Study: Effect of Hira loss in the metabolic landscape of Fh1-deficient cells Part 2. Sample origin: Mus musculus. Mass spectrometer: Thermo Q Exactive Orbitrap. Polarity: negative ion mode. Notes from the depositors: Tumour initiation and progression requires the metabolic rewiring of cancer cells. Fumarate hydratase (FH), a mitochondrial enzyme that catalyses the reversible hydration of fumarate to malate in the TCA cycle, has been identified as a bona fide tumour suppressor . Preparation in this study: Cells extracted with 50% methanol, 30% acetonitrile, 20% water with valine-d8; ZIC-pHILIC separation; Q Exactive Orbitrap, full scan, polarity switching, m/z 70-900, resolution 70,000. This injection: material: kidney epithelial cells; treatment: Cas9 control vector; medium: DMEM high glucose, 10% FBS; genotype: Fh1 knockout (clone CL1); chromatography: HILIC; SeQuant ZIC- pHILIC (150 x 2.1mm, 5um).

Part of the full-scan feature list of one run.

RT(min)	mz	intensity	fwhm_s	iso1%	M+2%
0.16	85.030	5.2e5	9	-	-
0.33	85.030	5.2e5	31	-	-
0.55	74.991	1.9e5	31	-	-
0.57	83.025	9.8e4	6	-	-
0.61	103.999	4.0e5	37	-	-
0.63	102.064	5.6e5	8	-	-
0.74	106.041	1.2e5	5	-	-
0.84	128.035	8.8e5	9	-	-
0.84	98.025	6.3e5	37	-	-
0.84	80.965	2.6e5	5	-	-
0.84	83.025	9.0e4	9	-	-
0.91	73.030	8.2e5	58	-	-
0.93	84.009	3.8e5	6	-	-
0.99	102.064	5.3e5	47	-	-
1.06	219.167	9.8e4	10	-	-
1.16	885.552	1.1e6	9	46	29
1.16	819.519	6.3e5	9	50	-
1.16	865.504	5.4e5	7	58	-
1.16	861.551	3.2e5	10	50	19
1.16	793.503	2.8e5	7	37	-
1.16	867.517	2.8e5	7	52	-
1.16	834.526	2.5e5	10	76	-
1.16	881.521	2.1e5	9	46	-
1.16	771.519	2.0e5	9	-	-
1.16	769.503	1.8e5	6	48	-
1.16	784.515	1.8e5	10	-	-
1.16	808.514	1.7e5	9	44	-
1.16	843.517	1.6e5	7	-	-
1.16	841.505	1.5e5	7	-	-
1.16	719.489	1.3e5	7	-	-
1.16	767.489	9.3e4	6	-	-
1.18	747.519	9.1e5	12	-	-
1.18	883.536	7.5e5	10	54	-
1.18	535.284	6.7e5	9	32	-
1.18	760.516	6.3e5	9	46	44
1.18	465.305	5.4e5	10	32	17
1.18	857.521	4.8e5	9	52	-
1.18	859.536	4.6e5	9	46	-
1.18	786.532	4.3e5	10	46	-
1.18	788.549	4.2e5	9	43	-
1.18	745.504	3.4e5	10	-	-
1.18	489.278	3.3e5	9	33	-
1.18	810.531	3.2e5	9	46	-
1.18	773.535	2.9e5	11	-	-
1.18	833.520	2.9e5	10	-	-
1.18	791.489	2.8e5	7	-	-
1.18	758.499	2.6e5	10	38	-
1.18	817.504	2.5e5	7	-	-
1.18	732.483	2.5e5	9	40	-
1.18	795.518	1.6e5	9	60	-
1.18	812.546	1.5e5	10	45	-
1.18	855.505	1.4e5	9	-	-
1.18	845.532	1.4e5	6	-	-
1.18	743.488	1.2e5	7	72	-
1.18	831.505	1.1e5	10	79	-
1.18	797.534	1.1e5	7	65	-
1.18	782.500	1.1e5	7	-	-
1.18	806.499	1.0e5	7	-	-
1.18	698.514	9.5e4	14	-	-
1.20	746.514	8.4e5	14	-	-
1.20	748.529	8.2e5	16	44	-
1.20	722.515	8.0e5	16	50	-
1.20	766.538	5.1e5	6	-	-
1.20	738.510	4.4e5	14	43	-
1.20	720.499	4.3e5	16	-	-
1.20	894.589	4.1e5	15	51	-
1.20	714.510	3.2e5	14	41	-
1.20	772.530	3.1e5	14	-	-
1.20	736.493	2.7e5	15	49	-
1.20	687.413	2.0e5	9	54	-
1.20	740.523	1.7e5	15	43	-
1.20	718.419	1.5e5	9	-	-
1.20	691.400	1.3e5	6	-	-
1.20	441.203	1.1e5	6	-	-
1.20	897.608	9.9e4	10	-	-
1.20	274.125	8.5e4	6	-	-
1.20	672.499	8.1e4	8	-	-
1.22	816.542	1.1e6	16	53	-
1.22	842.557	1.1e6	16	49	-
1.22	273.128	9.5e5	13	28	-
1.22	868.573	9.2e5	15	48	-
1.22	866.557	7.8e5	15	47	-
1.22	840.541	5.1e5	15	58	-
1.22	653.407	4.2e5	10	48	-
1.22	724.529	3.7e5	16	36	23
1.22	826.562	3.3e5	18	57	-
1.22	806.592	2.9e5	16	47	-
1.22	774.539	2.6e5	12	-	-
1.22	742.541	2.3e5	16	35	-
1.22	671.419	2.0e5	10	50	-
1.22	838.525	1.6e5	15	-	-
1.22	850.562	1.4e5	15	65	-
1.22	800.547	1.3e5	13	-	-
1.22	831.597	1.3e5	19	76	-
1.22	409.311	1.3e5	8	-	-
1.22	878.593	1.3e5	15	-	-
1.22	669.402	1.1e5	10	-	-
1.22	716.526	1.0e5	11	-	-
1.22	712.493	9.3e4	13	-	-
1.22	880.609	9.0e4	13	-	-
1.24	764.512	1.1e6	15	47	-
1.24	599.360	8.4e5	11	34	11
1.24	778.562	6.5e5	18	-	-
1.24	870.589	6.3e5	15	52	-
1.24	325.185	5.4e5	11	-	-
1.24	804.577	5.1e5	16	50	-
1.24	806.556	4.8e5	16	50	-
1.24	750.545	4.6e5	15	35	26
1.24	828.578	4.6e5	16	50	-
1.24	832.572	4.4e5	16	48	28
1.24	854.593	4.3e5	18	51	29
1.24	804.541	4.2e5	15	47	-
1.24	852.577	3.9e5	16	62	-
1.24	892.573	3.3e5	15	51	-
1.24	802.562	3.3e5	15	52	-
1.24	433.141	3.2e5	13	28	-
1.24	872.604	3.1e5	14	48	-
1.24	864.541	2.5e5	13	46	-
1.24	465.289	1.9e5	13	-	-
1.24	671.467	1.8e5	14	-	-
1.24	577.357	1.6e5	10	-	-
1.24	830.555	1.4e5	14	-	-
1.24	874.618	1.3e5	11	49	-
1.24	686.479	1.2e5	9	-	-
1.24	355.286	1.1e5	11	-	-
1.24	780.570	1.0e5	6	-	-
1.26	328.232	9.6e5	11	-	-
1.26	311.169	5.8e5	11	22	-
1.26	311.100	5.1e5	11	19	24
1.26	354.248	4.0e5	13	26	-
1.26	776.547	3.9e5	16	55	-
1.26	305.249	2.9e5	13	-	-
1.26	814.526	2.7e5	16	50	-
1.26	767.536	2.6e5	15	-	-
1.26	313.079	2.0e5	15	-	-
1.26	339.200	2.0e5	14	-	-
1.26	342.247	1.9e5	11	-	-
1.26	896.603	1.7e5	14	-	-
1.26	824.546	1.5e5	13	-	-
1.26	643.435	1.0e5	9	-	-
1.26	272.120	1.0e5	9	-	-
1.26	358.243	1.0e5	11	-	-
1.29	265.148	7.7e5	10	14	-
1.29	250.145	7.2e5	16	16	-
1.29	327.233	5.1e5	13	-	-
1.29	269.249	3.4e5	13	-	-
1.29	297.153	3.3e5	9	-	-
1.29	778.525	3.1e5	16	46	28
1.29	329.249	2.9e5	13	-	-
1.29	830.593	2.7e5	15	-	-
1.29	721.503	1.6e5	13	-	-
1.29	307.265	1.3e5	11	-	-
1.29	314.217	1.1e5	6	-	-
1.29	860.604	8.7e4	8	-	-
1.31	253.218	9.1e5	13	18	-
1.31	404.151	6.7e5	14	25	-
1.31	341.306	5.5e5	16	-	-
1.31	241.218	4.8e5	11	-	-
1.31	303.233	3.7e5	11	-	-
1.31	779.565	3.0e5	18	-	-
1.31	326.234	3.0e5	14	-	-
1.31	761.547	2.9e5	19	43	-
1.31	297.244	2.5e5	11	-	-
1.31	342.229	2.5e5	11	-	-
1.31	309.280	2.3e5	15	-	-
1.31	415.344	2.2e5	14	-	-
1.31	344.244	1.6e5	9	-	-
1.31	449.136	1.6e5	11	-	-
1.31	209.086	1.5e5	5	-	-
1.31	299.259	1.5e5	14	-	-
1.31	267.233	1.5e5	11	-	-
1.31	417.360	1.3e5	16	-	-
1.31	402.135	1.3e5	11	-	-
1.31	322.185	1.2e5	6	-	-
1.33	227.202	1.1e6	11	21	-
1.33	277.145	9.5e5	9	19	-
1.33	251.096	8.4e5	8	-	-
1.33	763.562	7.9e5	18	37	11
1.33	389.328	5.2e5	14	21	-
1.33	395.223	3.2e5	13	-	-
1.33	279.233	2.7e5	14	-	-
1.33	665.385	2.5e5	8	-	-
1.33	239.129	2.4e5	15	-	-
1.33	271.228	2.2e5	11	-	-
1.33	788.510	2.2e5	16	56	-
1.33	238.072	2.2e5	9	-	-
1.33	223.134	1.9e5	19	-	-
1.33	343.322	1.9e5	15	-	-
1.33	269.213	1.7e5	10	-	-
1.33	301.218	1.4e5	9	-	-
1.33	282.154	1.3e5	5	-	-
1.33	358.224	1.3e5	8	-	-
1.33	359.281	1.2e5	6	-	-
1.33	379.155	1.2e5	9	-	-
1.33	195.139	1.2e5	5	-	-
1.33	183.139	1.1e5	32	-	-
1.33	313.275	1.1e5	11	-	-
1.33	492.347	1.1e5	14	-	-
1.33	300.200	1.0e5	5	-	-
1.33	272.169	1.0e5	8	-	-
